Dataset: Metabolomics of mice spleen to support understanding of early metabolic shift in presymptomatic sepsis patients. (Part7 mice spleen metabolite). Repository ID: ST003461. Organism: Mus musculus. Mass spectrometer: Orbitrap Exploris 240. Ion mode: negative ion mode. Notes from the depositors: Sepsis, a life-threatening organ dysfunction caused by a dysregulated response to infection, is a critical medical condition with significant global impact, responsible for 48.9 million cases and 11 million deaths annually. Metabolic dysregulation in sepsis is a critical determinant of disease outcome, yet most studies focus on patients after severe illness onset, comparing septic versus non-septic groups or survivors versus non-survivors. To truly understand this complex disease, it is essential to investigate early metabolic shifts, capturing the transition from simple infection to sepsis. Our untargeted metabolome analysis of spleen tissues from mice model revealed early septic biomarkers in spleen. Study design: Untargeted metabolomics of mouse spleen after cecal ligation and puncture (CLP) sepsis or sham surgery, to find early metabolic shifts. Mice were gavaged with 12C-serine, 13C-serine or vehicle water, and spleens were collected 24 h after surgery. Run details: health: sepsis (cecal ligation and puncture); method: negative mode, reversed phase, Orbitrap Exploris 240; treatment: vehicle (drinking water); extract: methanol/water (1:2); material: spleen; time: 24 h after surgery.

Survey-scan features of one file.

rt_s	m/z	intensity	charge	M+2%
604	328.098	3.2e5	1	-
615	135.902	4.1e6	1	-
615	352.854	2.7e6	-	-
615	125.873	1.6e6	-	-
615	529.803	1.3e6	-	-
615	338.874	8.5e5	-	-
615	252.916	6.5e5	-	-
615	420.841	5.1e5	-	-
615	238.937	4.6e5	-	-
615	515.823	4.6e5	-	-
615	200.859	3.7e5	-	-
615	219.951	3.3e5	-	-
615	498.784	2.8e5	-	-
616	381.232	4.2e5	1	-
628	425.258	2.8e5	1	-
637	112.986	2.7e6	-	-
657	112.986	2.6e6	-	-
665	100.934	3.2e6	-	-
671	125.873	1.4e6	-	-
676	125.873	1.5e6	-	-
681	125.873	1.5e6	-	-
681	127.870	1.0e6	-	-
702	112.986	2.6e6	-	-
704	135.902	3.2e6	-	-
704	125.873	1.4e6	-	-
711	132.868	3.1e5	-	-
736	125.873	1.5e6	-	-
759	112.986	2.5e6	-	-
767	135.902	2.8e6	-	-
767	125.873	1.4e6	-	-
773	112.986	2.6e6	-	-
773	135.902	2.5e6	-	-
778	352.854	2.3e6	-	-
778	529.803	1.9e6	-	-
778	338.874	7.3e5	-	-
778	515.823	6.0e5	-	-
778	420.841	4.8e5	-	-
778	238.937	4.4e5	-	-
778	561.865	3.5e5	-	-
778	527.808	2.8e5	-	-
778	498.785	2.7e5	-	-
778	200.859	2.7e5	-	-
781	454.135	4.4e5	1	61
781	464.164	3.1e5	1	40
783	112.986	2.6e6	-	-
783	132.868	3.0e5	-	-
792	125.873	1.6e6	-	-
809	125.873	1.5e6	-	-
809	352.853	6.0e5	-	-
809	529.803	4.7e5	-	-
824	125.873	1.4e6	-	-
825	352.853	5.7e5	-	-
825	219.951	3.0e5	-	-
831	135.902	4.1e6	-	-
831	125.873	1.6e6	-	-
831	529.803	8.3e5	-	-
831	420.841	4.5e5	-	-
831	515.823	3.0e5	-	-
833	100.934	3.6e6	-	-
833	352.853	1.3e6	-	-
833	338.874	4.1e5	-	-
833	115.921	3.2e5	-	-
833	219.952	3.0e5	-	-
833	656.715	2.7e5	1	-
841	125.873	1.4e6	-	-
844	100.934	5.1e6	-	-
844	101.934	5.3e5	-	-
844	115.921	3.6e5	-	-
852	125.873	1.4e6	-	-
867	412.192	8.2e5	1	6
867	474.193	3.5e5	-	-
871	112.986	3.1e6	-	-
873	352.854	7.4e5	-	-
884	352.853	1.6e6	-	-
884	529.803	6.6e5	-	-
884	338.874	4.4e5	-	-
884	561.865	3.1e5	-	-
